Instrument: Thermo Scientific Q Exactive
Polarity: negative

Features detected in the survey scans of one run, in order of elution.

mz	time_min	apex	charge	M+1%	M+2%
866.591	1.35	6.2e4	-	-	-
197.118	1.35	5.9e4	-	-	-
182.046	1.35	5.3e4	-	-	-
83.049	1.36	9.9e4	-	-	-
568.093	1.36	7.5e4	-	-	-
243.992	1.36	7.3e4	-	-	-
215.010	1.36	7.2e4	-	-	-
238.969	1.36	5.8e4	-	-	-
427.169	1.37	1.8e5	-	-	-
120.038	1.37	1.5e5	-	-	-
395.275	1.37	1.4e5	-	-	-
141.030	1.37	7.0e4	-	-	-
119.077	1.37	4.4e4	-	-	-
119.947	1.38	3.6e5	-	-	-
121.944	1.38	1.2e5	-	-	-
87.020	1.38	6.0e4	-	-	-
429.166	1.38	5.6e4	-	-	-
191.859	1.39	2.6e5	-	-	-
268.801	1.39	1.1e5	-	-	-
394.281	1.39	8.3e4	-	-	-
864.575	1.39	7.7e4	-	-	-
515.287	1.39	6.7e4	-	-	-
869.609	1.39	4.0e4	-	-	-
187.861	1.40	1.0e5	-	-	-
191.857	1.40	8.5e4	-	-	-
270.798	1.40	8.4e4	-	-	-
177.845	1.40	8.1e4	-	-	-
142.023	1.40	6.9e4	-	-	-
165.067	1.40	6.4e4	-	-	-
140.999	1.40	5.7e4	-	-	-
156.866	1.41	3.1e5	-	-	-
136.017	1.41	7.1e4	-	-	-
266.804	1.41	7.0e4	-	-	-
201.710	1.41	4.2e4	-	-	-
203.799	1.42	3.2e5	-	-	-
173.843	1.42	2.2e5	-	-	-
175.840	1.42	2.0e5	-	-	-
219.855	1.42	1.3e5	-	-	-
173.829	1.42	1.0e5	-	-	-
868.607	1.42	8.4e4	-	-	-
178.834	1.42	7.2e4	-	-	-
189.858	1.42	6.7e4	-	-	-
97.000	1.42	5.3e4	-	-	-
105.961	1.42	5.2e4	-	-	-
151.874	1.43	2.2e5	-	-	-
71.014	1.43	1.5e5	-	-	-
171.831	1.43	1.4e5	-	-	-
170.848	1.43	9.3e4	-	-	-
139.023	1.43	8.5e4	-	-	-
195.723	1.44	3.4e5	-	-	-
197.898	1.44	2.9e5	-	-	-
195.900	1.44	2.4e5	-	-	-
199.896	1.44	1.4e5	-	-	-
221.852	1.44	1.3e5	-	-	-
194.956	1.44	1.2e5	-	-	-
202.802	1.44	1.2e5	-	-	-
248.973	1.44	9.9e4	-	-	-
180.860	1.44	9.2e4	-	-	-
169.835	1.44	8.9e4	-	-	-
162.773	1.44	8.1e4	-	-	-
217.108	1.44	7.8e4	-	-	-
179.842	1.44	6.9e4	-	-	-
186.925	1.44	6.3e4	-	-	-
188.035	1.44	6.3e4	-	-	-
154.934	1.44	4.4e4	-	-	-
541.074	1.45	1.7e5	-	-	-
178.859	1.45	8.8e4	-	-	-
545.068	1.45	7.2e4	-	-	-
215.967	1.45	7.0e4	-	-	-
214.988	1.45	6.9e4	-	-	-
157.864	1.45	6.7e4	-	-	-
170.911	1.45	6.6e4	-	-	-
178.978	1.45	5.4e4	-	-	-
191.056	1.45	5.1e4	-	-	-
86.025	1.45	4.8e4	-	-	-
171.832	1.46	2.4e5	-	-	-
543.071	1.46	1.8e5	-	-	-
138.890	1.46	1.3e5	-	-	-
162.906	1.46	8.0e4	-	-	-
174.861	1.46	7.7e4	-	-	-
97.965	1.46	7.3e4	-	-	-
177.860	1.46	7.0e4	-	-	-
173.004	1.46	6.9e4	-	-	-
250.048	1.46	5.5e4	-	-	-
369.068	1.46	5.2e4	-	-	-
246.913	1.46	4.4e4	-	-	-
225.026	1.47	3.3e5	-	-	-
447.044	1.47	3.2e5	1	19	85
168.832	1.47	2.3e5	-	-	-
246.008	1.47	1.6e5	-	-	-
152.884	1.47	1.4e5	-	-	-
159.905	1.47	1.4e5	-	-	-
150.887	1.47	1.3e5	-	-	-
252.942	1.47	1.1e5	-	-	-
152.937	1.47	7.2e4	-	-	-
319.056	1.47	6.3e4	-	-	-
203.056	1.47	4.8e4	-	-	-
817.579	1.47	4.8e4	-	-	-
192.959	1.48	3.7e5	-	-	-
130.996	1.48	2.4e5	-	-	-
128.892	1.48	1.7e5	-	-	-
176.981	1.48	9.9e4	-	-	-
210.931	1.48	7.1e4	-	-	-
275.046	1.48	6.2e4	-	-	-
132.993	1.48	4.5e4	-	-	-
123.009	1.48	3.4e4	-	-	-
74.988	1.48	3.2e4	-	-	-
227.023	1.49	1.1e5	-	-	-
254.939	1.49	5.6e4	-	-	-
125.025	1.49	4.3e4	-	-	-
128.999	1.50	3.7e5	-	-	-
132.954	1.50	4.5e4	-	-	-
253.217	1.50	3.4e4	-	-	-
168.914	1.50	1.1e5	-	-	-
210.842	1.50	5.9e4	-	-	-
217.108	1.52	3.7e4	-	-	-
165.041	1.53	3.8e5	-	-	-
169.017	1.53	7.3e4	-	-	-
197.958	1.53	6.0e4	-	-	-
194.906	1.53	4.4e4	-	-	-
177.092	1.53	4.2e4	-	-	-
156.998	1.53	4.0e4	-	-	-
865.578	1.53	3.4e4	-	-	-
140.964	1.54	3.5e5	-	-	-
113.025	1.54	1.5e5	-	-	-
144.870	1.54	1.5e5	-	-	-
117.976	1.54	4.1e4	-	-	-
156.067	1.54	3.6e4	-	-	-
198.954	1.54	2.0e5	-	-	-
140.994	1.54	1.1e5	-	-	-
250.019	1.54	5.4e4	-	-	-
127.874	1.54	4.7e4	-	-	-
158.871	1.55	4.2e4	-	-	-
816.531	1.56	9.9e4	1	46	-
139.998	1.56	4.7e4	-	-	-
142.991	1.56	4.3e4	-	-	-
130.944	1.56	4.2e4	-	-	-
148.864	1.57	5.6e4	-	-	-
185.155	1.57	4.0e4	-	-	-
792.531	1.58	3.5e4	-	-	-
130.889	1.59	1.6e5	-	-	-
146.867	1.61	1.5e5	-	-	-
193.108	1.61	6.1e4	-	-	-
132.946	1.61	5.6e4	-	-	-
250.001	1.61	3.2e4	-	-	-
140.035	1.61	3.1e4	-	-	-
116.935	1.63	3.8e4	-	-	-
129.006	1.64	8.5e4	-	-	-
156.963	1.70	3.3e4	-	-	-
197.720	1.73	7.5e4	-	-	-
195.724	1.73	6.2e4	-	-	-
160.778	1.73	5.0e4	-	-	-
162.773	1.73	4.7e4	-	-	-
199.715	1.73	3.4e4	-	-	-
197.898	1.75	6.0e4	-	-	-
195.900	1.75	4.8e4	-	-	-
160.908	1.75	4.0e4	-	-	-
162.906	1.75	3.4e4	-	-	-
209.949	1.82	2.5e5	1	11	14
106.041	1.82	1.6e5	-	-	-
301.826	1.83	3.6e4	-	-	-
256.822	1.83	3.3e4	-	-	-
259.816	1.84	2.1e5	-	-	-
219.845	1.84	9.8e4	-	-	-
299.829	1.84	3.7e4	-	-	-
221.842	1.85	5.8e4	-	-	-
223.849	1.85	3.8e4	-	-	-
253.827	1.85	3.5e4	-	-	-
289.087	1.85	3.2e4	-	-	-
459.327	1.86	1.2e5	1	32	-
87.973	1.86	9.0e4	-	-	-
519.348	1.86	4.9e4	1	48	-
123.949	1.86	3.2e4	-	-	-
311.169	1.87	3.9e5	1	17	-
325.184	1.87	3.0e5	1	16	-
142.973	1.87	2.2e5	-	-	-
297.153	1.87	1.8e5	1	17	-
195.976	1.87	1.5e5	-	-	-
215.051	1.87	1.3e5	1	15	-
144.970	1.87	6.6e4	-	-	-
181.135	1.87	6.0e4	-	-	-
339.200	1.87	4.7e4	-	-	-
116.004	1.87	4.4e4	-	-	-
140.976	1.88	2.0e5	-	-	-
82.030	1.88	8.8e4	-	-	-
218.031	1.88	7.4e4	-	-	-
219.027	1.88	5.7e4	-	-	-
164.984	1.88	5.2e4	-	-	-
200.961	1.88	4.9e4	-	-	-
206.942	1.88	4.9e4	-	-	-
186.104	1.89	3.1e5	1	12	-
301.217	1.89	1.3e5	-	-	-
193.979	1.89	1.1e5	-	-	-
118.918	1.89	8.3e4	-	-	-
197.973	1.89	7.6e4	-	-	-
89.970	1.89	6.4e4	-	-	-
217.035	1.89	4.3e4	-	-	-
158.072	1.89	4.3e4	-	-	-
160.936	1.90	3.8e5	-	-	-
140.994	1.90	2.3e5	-	-	-
